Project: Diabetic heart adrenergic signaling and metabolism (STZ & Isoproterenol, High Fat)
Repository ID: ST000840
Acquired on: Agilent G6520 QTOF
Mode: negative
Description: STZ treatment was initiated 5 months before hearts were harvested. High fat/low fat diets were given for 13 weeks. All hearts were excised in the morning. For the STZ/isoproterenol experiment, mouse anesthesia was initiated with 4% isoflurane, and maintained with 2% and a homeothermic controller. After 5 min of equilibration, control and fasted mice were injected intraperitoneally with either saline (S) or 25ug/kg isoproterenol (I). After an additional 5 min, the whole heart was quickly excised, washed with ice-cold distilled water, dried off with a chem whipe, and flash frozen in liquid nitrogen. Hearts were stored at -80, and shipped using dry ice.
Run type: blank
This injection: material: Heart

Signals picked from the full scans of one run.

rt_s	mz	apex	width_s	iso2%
1738	749.498	2.8e3	105	-
1738	819.571	2.2e3	70	-
1739	569.455	2.4e3	71	-
1741	709.201	1.9e3	23	-
1743	872.562	1.4e3	19	-
1748	726.492	5.8e3	154	-
1751	809.490	1.9e3	16	-
1751	786.554	1.4e3	87	-
1754	748.500	5.0e3	81	-
1755	194.896	1.8e3	23	-
1756	785.555	3.6e3	147	-
1756	817.556	2.5e3	76	-
1758	699.477	5.1e3	170	-
1758	727.497	2.3e3	157	-
1760	519.089	1.8e3	221	-
1762	909.517	5.5e3	37	-
1764	770.541	2.4e3	152	-
1764	754.510	2.0e3	157	-
1764	758.491	1.8e3	118	-
1765	389.292	1.7e3	83	-
1766	211.068	1.4e3	104	-
1767	809.495	1.7e3	24	-
1767	849.563	1.6e3	189	-
1769	822.534	6.1e3	176	-
1769	561.465	3.9e3	96	-
1772	329.273	2.7e3	79	-
1775	816.545	4.5e3	152	-
1777	848.562	5.6e3	179	-
1779	721.452	3.9e3	151	-
1781	700.478	2.5e3	164	-
1782	817.576	2.8e3	83	-
1796	793.281	2.9e3	37	-
1799	291.103	1.4e3	12	-
1800	794.281	2.2e3	35	-
1801	870.583	2.0e3	15	-
1805	792.525	2.7e3	67	-
1805	291.108	2.0e3	32	-
1806	793.551	2.0e3	86	-
1809	583.234	3.0e3	39	-
1811	911.530	1.8e3	97	-
1811	794.547	1.4e3	22	-
1813	584.237	1.4e3	31	-
1814	907.500	1.4e3	53	-
1823	700.491	1.4e3	24	-
1834	843.620	1.6e3	37	-
1836	819.587	3.7e3	159	-
1837	672.508	2.8e3	108	-
1850	211.067	1.5e3	154	-
1855	699.513	2.8e3	48	-
1855	869.641	2.8e3	77	-
1855	806.555	1.9e3	69	-
1856	863.524	4.9e3	69	-
1858	698.519	4.7e3	90	-
1861	864.528	1.4e3	75	-
1863	822.542	2.0e3	15	-
1869	331.252	1.5e3	86	-
1872	843.621	3.0e3	75	-
1875	790.509	2.1e3	59	-
1880	780.536	1.5e3	110	-
1882	751.511	1.8e3	34	-
1886	806.546	1.6e3	8	-
1886	748.494	1.6e3	22	-
1886	834.559	1.6e3	44	-
1893	194.900	1.7e3	40	-
1895	810.563	2.4e3	88	-
1897	871.608	5.0e3	135	-
1898	747.470	1.5e3	71	-
1900	1023.325	1.9e3	126	-
1901	806.557	1.4e3	17	-
1902	874.578	2.2e3	97	-
1906	854.585	1.5e3	98	-
1909	233.032	1.4e3	22	-
1912	752.506	1.8e3	38	-
1912	849.544	1.8e3	62	-
1915	752.511	1.4e3	5	-
1917	842.553	2.0e3	95	-
1917	832.576	1.7e3	112	-
1922	856.577	2.2e3	85	-
1926	889.539	2.4e3	82	-
1926	1025.325	1.4e3	95	-
1928	752.508	1.5e3	41	-
1930	830.562	1.9e3	89	-
1932	442.117	1.6e3	257	-
1933	716.497	2.0e3	77	-
1933	796.552	1.4e3	90	-
1941	443.118	1.5e3	9	-
1953	194.902	1.9e3	21	-
1954	561.466	1.4e3	69	-
1955	767.514	5.7e3	86	-
1962	194.899	2.0e3	26	-
1967	232.912	1.8e3	128	-
1974	768.519	1.9e3	89	-
1989	842.535	2.0e3	57	-
1991	774.516	3.1e3	87	-
1991	194.898	1.9e3	35	-
1995	775.519	1.6e3	91	-
1996	840.541	1.5e3	47	-
2003	686.523	2.0e3	80	-
2004	792.517	2.6e3	68	-
2005	831.624	1.7e3	97	-
2009	816.545	3.2e3	55	-
2011	819.534	2.4e3	61	-
2011	233.032	1.4e3	45	-
2012	810.515	1.6e3	17	-
2015	818.530	4.7e3	58	-
2017	790.564	1.4e3	83	-
2020	744.521	1.8e3	93	-
2022	807.580	1.6e3	102	-
2022	194.901	1.5e3	11	-
2025	898.589	1.4e3	64	30
2028	810.507	1.9e3	24	-
2041	743.515	4.9e3	87	-
2041	391.271	1.8e3	189	-
2046	820.548	1.9e3	27	-
2067	811.502	1.6e3	55	-
2072	194.898	1.7e3	26	-
2074	247.033	1.4e3	7	-
